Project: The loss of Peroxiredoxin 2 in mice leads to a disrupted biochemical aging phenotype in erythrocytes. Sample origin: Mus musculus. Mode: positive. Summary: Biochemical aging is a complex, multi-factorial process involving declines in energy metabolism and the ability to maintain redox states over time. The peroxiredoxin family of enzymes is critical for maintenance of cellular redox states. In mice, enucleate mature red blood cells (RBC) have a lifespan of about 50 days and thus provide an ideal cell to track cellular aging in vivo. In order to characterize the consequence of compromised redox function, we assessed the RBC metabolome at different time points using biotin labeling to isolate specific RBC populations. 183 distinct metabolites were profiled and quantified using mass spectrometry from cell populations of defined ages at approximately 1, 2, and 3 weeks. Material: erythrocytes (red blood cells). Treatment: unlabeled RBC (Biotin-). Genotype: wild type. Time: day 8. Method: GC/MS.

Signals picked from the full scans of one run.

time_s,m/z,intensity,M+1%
602,192.0,7.1e4,-
602,154.1,6.9e4,-
602,150.0,6.7e4,-
602,55.9,7.9e4,-
602,86.9,7.5e4,-
602,174.2,7.5e4,-
602,196.1,6.7e4,-
603,206.2,8.7e4,-
604,280.2,1.1e5,-
604,265.2,2.3e5,-
604,96.0,1.1e5,-
605,65.9,7.9e4,-
605,281.2,1.2e5,-
606,256.5,1.3e5,-
606,229.3,1.2e5,-
606,58.2,7.1e4,-
606,273.1,2.4e5,-
606,208.2,1.6e5,-
606,241.0,1.6e5,23
606,361.2,1.2e5,31
606,271.4,1.0e5,-
606,270.9,9.5e4,-
606,254.5,7.0e4,-
606,71.3,6.3e4,-
607,273.4,2.8e5,-
607,77.0,1.4e5,-
607,148.1,1.2e5,-
607,274.2,1.0e5,-
607,149.3,8.2e4,-
607,211.2,7.1e4,-
607,214.2,2.1e5,-
607,200.2,2.0e5,-
607,59.1,1.6e5,-
607,141.3,1.1e5,-
607,140.3,1.0e5,-
607,133.1,9.9e4,-
607,145.6,9.7e4,-
607,191.2,9.2e4,-
607,129.9,8.4e4,-
607,201.2,8.0e4,-
607,129.0,6.9e4,-
607,100.1,6.9e4,-
607,148.9,6.5e4,-
607,127.5,6.4e4,-
607,216.1,1.5e5,-
607,173.3,1.2e5,-
607,218.2,9.7e4,25
607,86.1,7.8e4,-
607,128.1,7.3e4,-
607,102.2,6.9e4,-
607,217.2,6.2e4,-
607,131.2,6.3e4,-
608,146.3,1.0e5,-
609,96.0,7.8e4,-
609,192.3,6.8e4,-
609,74.2,8.5e4,-
610,157.2,3.1e5,13
610,142.2,2.8e5,-
610,256.2,2.3e5,-
610,156.3,1.2e5,-
610,257.3,9.3e4,-
610,206.4,1.2e5,-
610,149.0,6.5e4,-
610,208.1,1.3e5,-
611,146.4,9.1e4,-
611,72.5,1.5e5,-
612,149.1,6.9e4,-
614,133.0,7.7e4,-
616,281.2,1.7e5,-
616,148.0,8.2e4,-
617,206.6,2.1e5,-
618,132.6,8.2e4,-
618,96.1,7.9e4,-
619,76.3,6.5e4,-
619,133.1,8.3e4,-
619,217.5,6.3e4,-
620,117.1,1.9e5,15
620,129.0,1.0e5,-
620,74.1,8.0e4,-
620,285.2,1.5e5,25
620,72.4,1.3e5,-
620,191.1,8.8e4,-
620,115.5,7.0e4,-
621,69.0,6.8e4,-
622,174.1,7.8e4,-
622,281.4,7.2e4,-
622,208.1,1.4e5,25
622,76.0,6.3e4,-
623,95.3,6.3e4,-
624,69.0,8.1e4,-
624,327.2,6.4e4,-
624,327.0,1.1e5,-
624,405.2,1.0e5,-
624,156.5,6.8e4,-
625,253.1,7.9e4,-
625,156.1,7.1e4,-
625,206.0,7.1e4,-
626,146.5,1.5e5,-
626,280.9,8.1e4,-
626,299.1,7.2e4,-
627,149.1,1.1e5,-
627,264.1,1.4e5,-
627,132.9,6.3e4,-
627,148.8,8.5e4,-
627,265.2,7.2e4,-
628,133.1,1.1e5,-
628,190.9,7.4e4,-
629,205.2,7.1e4,-
629,203.2,6.8e4,-
629,209.1,1.0e5,-
630,100.0,1.3e5,-
630,503.4,6.9e4,49
630,188.2,2.8e5,-
630,518.4,2.6e5,43
630,74.1,2.3e5,-
630,72.3,2.2e5,-
630,174.1,1.3e5,-
630,428.3,1.3e5,-
630,96.1,8.8e4,-
630,187.4,6.9e4,-
630,429.3,6.3e4,-
630,314.2,6.2e4,-
631,75.1,2.5e5,-
631,189.2,1.8e5,14
631,518.1,1.1e5,-
631,131.1,7.0e4,-
631,205.2,6.5e4,-
631,217.2,1.8e5,13
631,204.3,8.9e4,-
631,171.2,7.2e4,-
631,206.0,6.6e4,-
633,148.2,6.8e4,-
633,221.1,6.9e4,25
633,204.2,6.4e4,-
635,217.2,7.8e4,-
636,90.0,2.9e5,-
636,105.1,2.8e5,-
636,104.1,2.1e5,-
636,55.2,1.9e5,-
636,117.1,1.3e5,-
636,64.9,1.2e5,-
636,56.2,1.1e5,-
636,106.2,8.2e4,-
636,79.1,7.9e4,-
636,70.7,6.8e4,-
636,133.1,3.2e5,-
636,71.3,1.9e5,-
636,77.1,1.8e5,-
636,119.1,1.4e5,-
636,65.2,1.4e5,-
636,78.2,1.2e5,-
636,89.1,1.2e5,-
636,245.5,9.2e4,-
636,69.1,8.7e4,-
636,132.1,7.7e4,-
636,134.2,6.6e4,-
636,115.0,6.5e4,-
638,191.2,1.1e5,-
638,204.2,9.9e4,-
638,74.4,7.7e4,-
638,149.1,9.1e4,-
639,206.6,1.7e5,-
639,281.2,1.3e5,-
642,281.1,1.3e5,-
642,205.8,6.3e4,-
643,153.8,3.1e5,-
643,254.2,1.2e5,-
643,190.2,6.6e4,-
644,102.4,9.6e4,-
644,83.2,7.0e4,-
644,115.1,3.1e5,-
644,218.2,2.6e5,-
644,202.2,2.5e5,-
644,229.2,2.4e5,-
644,131.0,2.1e5,-
644,127.2,1.9e5,-
644,315.4,1.8e5,-
644,216.2,1.7e5,-
644,191.2,1.7e5,-
644,55.1,1.6e5,-
644,217.2,1.4e5,-
644,434.4,1.4e5,-
644,112.0,1.3e5,-
644,329.2,1.3e5,-
644,140.3,1.2e5,-
644,330.2,1.2e5,-
644,188.2,1.2e5,-
644,171.3,1.1e5,-
644,215.2,1.0e5,-
644,69.0,9.4e4,-
644,56.1,9.4e4,-
644,145.3,9.3e4,-
644,152.9,9.2e4,-
644,84.3,9.2e4,-
644,313.6,8.8e4,-
644,81.2,8.6e4,-
644,143.3,8.4e4,-
644,60.2,7.7e4,-
644,177.3,7.7e4,-
644,111.1,7.4e4,-
644,98.1,7.3e4,-
644,168.2,7.1e4,-
644,57.1,7.0e4,-
644,69.5,6.4e4,-
644,299.1,6.4e4,-
644,146.1,3.2e5,-
644,214.2,2.9e5,-
644,129.1,2.6e5,-
644,114.1,2.5e5,-
644,133.1,2.1e5,-
644,88.1,1.9e5,-
644,116.1,1.9e5,-
644,102.0,1.8e5,-
644,132.2,1.6e5,-
644,71.1,1.6e5,-
644,117.1,1.5e5,-
644,126.5,1.4e5,-
644,227.1,1.3e5,-
644,219.2,1.3e5,-
644,186.3,1.2e5,-
644,113.1,1.2e5,-
644,142.3,1.0e5,-
644,213.2,1.0e5,-
644,82.1,9.9e4,-
644,101.0,9.8e4,-
644,189.3,9.5e4,-
644,87.0,8.7e4,-
644,58.2,8.4e4,-
644,151.1,7.6e4,-
644,85.1,7.6e4,-
644,141.2,6.9e4,-
644,185.2,6.9e4,-
644,203.2,6.8e4,-
644,70.2,6.6e4,-
644,170.2,6.2e4,-
644,99.5,1.5e5,-
645,208.1,1.5e5,-
646,209.2,8.6e4,-
646,96.0,7.8e4,-
646,146.6,1.3e5,-
646,132.9,7.2e4,-
647,129.0,1.0e5,-
647,55.1,7.6e4,-
647,117.2,6.2e4,-
647,217.2,6.2e4,-
649,191.1,8.9e4,-
649,75.2,1.8e5,-
649,74.1,7.5e4,-
649,218.2,1.7e5,18
649,100.0,6.9e4,-
650,217.2,1.0e5,-
650,133.1,6.7e4,-
650,206.5,1.6e5,-
652,282.1,6.8e4,-
653,69.1,7.3e4,-
653,206.2,1.2e5,-
653,132.4,6.3e4,-
654,96.1,7.4e4,-
654,146.3,7.8e4,-
655,72.4,6.6e4,-
656,209.1,1.1e5,-
656,191.0,9.7e4,-
656,299.2,1.0e5,25
657,77.0,8.4e4,-
657,148.2,8.0e4,-
657,133.1,7.8e4,-
657,217.2,7.2e4,-
658,281.3,6.9e4,-
658,149.1,1.5e5,11
658,146.6,8.5e4,-
659,76.7,7.8e4,-
659,69.0,6.7e4,-
660,206.2,6.6e4,-
660,133.1,9.7e4,-
661,73.9,7.5e4,-
662,146.6,1.5e5,-
662,96.0,7.6e4,-
662,66.1,6.4e4,-
663,281.2,1.4e5,-
663,74.1,7.9e4,-
664,72.4,6.7e4,-
665,299.1,7.0e4,29
665,69.0,6.8e4,-
666,135.1,7.9e4,16
666,132.6,6.2e4,-
666,282.3,7.5e4,-
666,59.2,6.3e4,-
667,217.2,1.5e5,-
667,206.5,1.3e5,-
667,133.1,9.2e4,-
668,209.1,1.0e5,-
669,280.9,8.7e4,-
669,205.2,8.3e4,-
669,146.3,7.9e4,-
669,190.8,7.2e4,-
669,318.2,1.1e5,-
669,149.0,6.9e4,-
669,72.2,8.9e4,-
671,148.1,8.4e4,-
671,206.3,8.7e4,-
673,191.0,1.1e5,-
674,132.7,6.7e4,-
675,193.1,6.5e4,-
675,96.1,6.4e4,-
677,208.1,1.5e5,-
677,193.2,6.9e4,-
677,148.1,1.0e5,-
679,146.2,7.7e4,-
679,144.2,1.3e5,-
679,116.2,8.4e4,-
679,142.2,7.4e4,-
680,206.5,1.7e5,-
680,281.2,1.1e5,-
680,147.5,1.1e5,-
681,269.3,1.3e5,29
681,83.0,1.1e5,-
681,311.2,8.7e4,-
681,84.0,7.6e4,-
681,285.3,7.1e4,-
681,185.2,7.0e4,-
681,80.8,6.2e4,-
681,130.1,2.7e5,-
681,69.1,2.6e5,-
681,57.1,2.2e5,-
681,133.1,2.1e5,-
681,71.1,1.7e5,-
681,97.1,1.7e5,-
681,146.2,1.7e5,-
681,95.2,1.5e5,-
681,201.3,1.5e5,-
681,56.1,1.3e5,-
681,144.1,1.3e5,-
681,59.1,1.3e5,-
681,143.0,1.2e5,-
681,61.1,9.8e4,-
681,58.1,9.4e4,-
681,67.1,9.2e4,-
681,81.2,8.9e4,-
681,98.1,8.7e4,-
681,96.1,7.7e4,-
681,159.2,7.6e4,-
681,243.0,7.1e4,-
681,70.0,6.9e4,-
681,93.0,6.9e4,-
681,286.3,6.7e4,-
681,328.4,6.6e4,-
682,312.2,1.9e5,-
682,128.4,1.9e5,-
682,115.0,6.4e4,-
682,83.3,6.3e4,-
682,148.1,7.9e4,-
682,156.3,7.1e4,-
682,71.5,6.6e4,-
682,102.0,6.5e4,-
684,146.7,1.7e5,-
684,208.1,1.4e5,-
684,205.1,6.4e4,-
685,72.8,1.5e5,-
686,72.4,1.2e5,-
687,191.1,1.2e5,-
687,355.2,7.5e4,29
687,149.1,6.6e4,-
687,209.1,9.0e4,-
687,206.5,2.0e5,-
687,131.1,6.6e4,-
689,146.5,7.1e4,-
690,72.7,1.4e5,-
690,96.1,6.7e4,-
690,299.0,6.6e4,-
692,130.9,6.9e4,-
692,55.2,6.6e4,-
692,265.1,1.1e5,-
692,192.2,1.1e5,-
692,216.4,1.1e5,-
692,206.3,9.2e4,-
692,205.2,9.1e4,-
692,433.3,7.6e4,-
692,190.3,6.8e4,-
692,117.2,6.3e4,-
692,218.2,3.1e5,-
692,204.2,3.1e5,-
692,319.1,2.7e5,22
692,72.3,1.8e5,-
692,129.0,1.2e5,-
692,219.2,1.1e5,12
692,221.2,1.0e5,26
692,133.0,8.9e4,-
693,103.0,7.5e4,-
694,281.1,1.3e5,-
694,206.0,8.2e4,-
697,132.4,1.4e5,-
697,56.1,1.4e5,-
697,106.1,1.1e5,-
697,97.1,7.8e4,-
697,71.1,3.0e5,-
697,78.0,2.8e5,-
697,89.7,2.1e5,-
697,119.0,1.9e5,-
697,77.0,1.5e5,-
697,117.1,1.5e5,-
